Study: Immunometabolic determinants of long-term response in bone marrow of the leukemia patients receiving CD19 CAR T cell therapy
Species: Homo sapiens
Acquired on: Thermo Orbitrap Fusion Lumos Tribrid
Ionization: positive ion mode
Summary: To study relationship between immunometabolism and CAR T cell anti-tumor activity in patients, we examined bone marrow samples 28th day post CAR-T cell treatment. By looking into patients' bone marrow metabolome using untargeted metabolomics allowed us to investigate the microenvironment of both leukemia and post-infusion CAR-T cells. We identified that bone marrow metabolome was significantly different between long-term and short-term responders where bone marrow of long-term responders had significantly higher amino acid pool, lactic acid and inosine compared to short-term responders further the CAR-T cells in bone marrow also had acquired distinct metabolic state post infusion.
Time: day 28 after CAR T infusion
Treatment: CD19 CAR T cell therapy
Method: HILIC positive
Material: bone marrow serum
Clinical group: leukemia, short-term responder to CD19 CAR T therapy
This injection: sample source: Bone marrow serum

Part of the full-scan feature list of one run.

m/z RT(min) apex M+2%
356.2794 5.35 7.1e5 -
129.1022 5.35 6.5e5 -
169.0608 5.35 6.1e5 -
509.3791 5.35 5.8e5 -
366.2639 5.35 5.4e5 -
210.1601 5.35 4.7e5 -
330.2641 5.35 4.0e5 -
199.0826 5.35 3.5e5 -
138.0914 5.35 2.9e5 -
466.2925 5.35 2.5e5 -
444.3796 5.35 2.5e5 -
262.1915 5.35 2.2e5 -
238.1914 5.35 2.2e5 -
222.1126 5.35 2.1e5 -
279.1421 5.35 2.1e5 -
166.0975 5.35 1.9e5 -
371.3267 5.35 1.6e5 -
647.5119 5.36 6.7e5 -
500.2757 5.36 3.8e5 -
302.1963 5.36 2.9e5 -
240.2324 5.36 1.9e5 -
444.2802 5.36 1.6e5 -
506.3601 5.37 9.6e5 -
229.0038 5.37 3.0e5 -
268.2632 5.37 1.7e5 -
430.3312 5.37 1.7e5 -
83.0604 5.38 1.5e6 -
340.2481 5.38 9.7e5 -
312.1305 5.38 6.6e5 -
494.3602 5.38 6.1e5 -
180.0880 5.38 4.0e5 -
343.2955 5.38 2.8e5 -
90.0550 5.38 2.5e5 -
163.0502 5.38 2.3e5 -
141.0659 5.39 5.6e5 -
196.1445 5.39 5.3e5 -
337.2738 5.39 4.8e5 -
130.0651 5.39 4.4e5 -
412.3058 5.39 3.6e5 -
302.2151 5.40 8.0e5 -
476.2765 5.40 3.3e5 -
118.0862 5.41 4.7e5 -
452.2773 5.41 3.8e5 -
82.0525 5.41 3.4e5 -
458.2958 5.41 2.9e5 -
116.0706 5.41 2.3e5 -
116.1070 5.41 2.1e5 -
552.4019 5.42 8.0e5 -
328.2483 5.42 6.8e5 -
358.2588 5.42 5.0e5 -
187.0978 5.42 3.5e5 -
115.1230 5.42 3.0e5 -
197.1283 5.42 2.9e5 -
217.1046 5.42 2.2e5 -
189.1135 5.42 2.1e5 -
279.1703 5.43 1.3e6 -
98.9842 5.43 1.1e6 -
196.1808 5.43 2.7e5 -
159.1572 5.43 2.0e5 -
572.3702 5.44 9.4e5 -
124.9998 5.44 8.6e5 -
112.0505 5.44 3.7e5 -
388.3055 5.44 2.3e5 -
538.3865 5.45 6.1e5 -
338.2326 5.45 4.0e5 -
548.3692 5.46 1.8e6 -
386.2902 5.46 8.5e5 -
602.3929 5.46 7.2e5 -
566.3211 5.46 5.6e5 -
534.2955 5.50 8.8e5 -
502.3288 5.50 8.3e5 -
219.0571 5.50 8.3e5 -
124.3353 5.50 5.8e5 -
126.1364 5.51 8.9e5 -
124.3375 5.51 8.8e5 -
80.1310 5.51 5.8e5 -
196.1447 5.51 5.1e5 -
516.3071 5.53 1.2e6 -
339.2893 5.53 1.2e6 -
189.1135 5.53 1.8e5 -
118.1226 5.54 9.9e5 -
352.1656 5.54 5.6e5 -
492.3087 5.54 4.3e5 -
118.0651 5.54 3.9e5 -
100.0505 5.54 3.8e5 -
239.1490 5.54 3.5e5 -
111.0917 5.54 3.2e5 -
220.1333 5.54 2.9e5 -
218.0925 5.54 2.8e5 -
115.1230 5.54 2.6e5 -
141.0659 5.54 2.5e5 -
302.2329 5.54 2.2e5 -
79.0416 5.54 2.1e5 -
187.0978 5.54 1.9e5 -
96.0443 5.54 1.8e5 -
312.2173 5.55 6.5e5 -
490.2907 5.55 6.2e5 -
169.0608 5.55 3.2e5 -
202.2165 5.55 3.2e5 -
361.1832 5.55 3.1e5 -
116.1069 5.55 2.3e5 -
138.0913 5.55 2.2e5 -
172.0870 5.55 2.0e5 -
115.0866 5.55 1.9e5 -
129.0658 5.55 1.9e5 -
332.2081 5.55 1.7e5 -
162.0662 5.55 1.7e5 -
528.3076 5.56 1.3e6 -
313.2739 5.56 8.6e5 -
242.2229 5.56 5.3e5 -
412.3059 5.56 4.6e5 -
625.5187 5.56 4.0e5 -
294.1339 5.56 3.8e5 -
166.0723 5.56 3.1e5 -
190.0975 5.56 3.0e5 -
356.2279 5.56 2.7e5 -
356.1677 5.56 2.4e5 -
226.1803 5.56 2.2e5 -
285.0945 5.56 2.1e5 -
305.1974 5.57 1.2e6 -
524.2744 5.57 5.2e5 -
146.0600 5.57 3.6e5 -
144.0807 5.57 3.3e5 -
288.2535 5.57 3.1e5 -
228.1959 5.57 3.1e5 -
261.0675 5.57 1.7e5 -
165.1386 5.57 1.7e5 -
599.5032 5.58 7.5e5 -
466.2925 5.58 7.3e5 -
341.3049 5.58 7.2e5 -
252.0197 5.58 7.0e5 -
361.2738 5.58 6.4e5 -
210.1601 5.58 3.8e5 -
125.0709 5.58 3.6e5 -
86.0964 5.59 2.0e6 -
339.2894 5.59 1.2e6 -
603.5345 5.59 1.0e6 -
388.3057 5.59 7.4e5 -
156.1132 5.59 7.2e5 -
101.1073 5.59 6.5e5 -
400.2541 5.59 5.3e5 -
601.5180 5.59 4.5e5 -
130.1590 5.59 3.6e5 -
229.0039 5.59 2.0e5 -
266.1656 5.59 1.9e5 -
300.2171 5.59 1.8e5 -
405.2097 5.59 1.7e5 -
335.2793 5.59 1.7e5 -
500.2755 5.60 1.7e6 -
358.2589 5.60 9.1e5 -
105.0658 5.60 5.7e5 -
386.2900 5.60 4.4e5 -
271.2421 5.60 3.4e5 -
457.3038 5.60 2.2e5 -
484.2539 5.60 1.9e5 -
296.1495 5.60 1.8e5 -
228.2072 5.60 1.8e5 -
490.2796 5.60 1.7e5 -
721.5065 5.60 1.7e5 -
575.5029 5.61 9.8e5 -
585.2704 5.61 8.8e5 -
440.2771 5.61 8.8e5 -
460.2824 5.61 6.9e5 -
532.2513 5.61 5.6e5 -
577.5178 5.61 4.5e5 -
144.9822 5.61 3.3e5 -
177.1387 5.61 2.8e5 -
238.1438 5.61 2.6e5 -
266.1387 5.61 2.3e5 -
581.2392 5.61 1.9e5 -
352.3058 5.61 1.6e5 -
130.0651 5.62 1.3e6 -
83.0604 5.62 1.1e6 -
313.2738 5.62 1.1e6 -
125.1073 5.62 1.0e6 -
540.3657 5.62 7.1e5 -
436.2822 5.62 4.4e5 -
269.0995 5.62 3.6e5 -
87.0553 5.62 3.3e5 -
384.2744 5.62 2.2e5 -
295.1754 5.62 2.0e5 -
262.1915 5.62 1.7e5 -
312.1150 5.62 1.6e5 -
452.2772 5.63 1.8e6 -
102.1277 5.63 4.7e5 -
171.1492 5.63 3.0e5 -
549.4878 5.63 2.4e5 -
146.9804 5.63 2.0e5 -
92.0369 5.63 1.7e5 -
444.2804 5.64 3.2e5 -
444.3796 5.64 3.0e5 -
178.2912 5.64 1.8e5 -
225.1347 5.64 1.7e5 -
317.1572 5.65 4.2e5 -
267.2067 5.65 2.5e5 -
479.2286 5.65 2.1e5 -
99.0553 5.65 1.8e5 -
101.1073 5.66 5.2e5 -
241.2037 5.66 2.9e5 -
218.0482 5.66 1.8e5 -
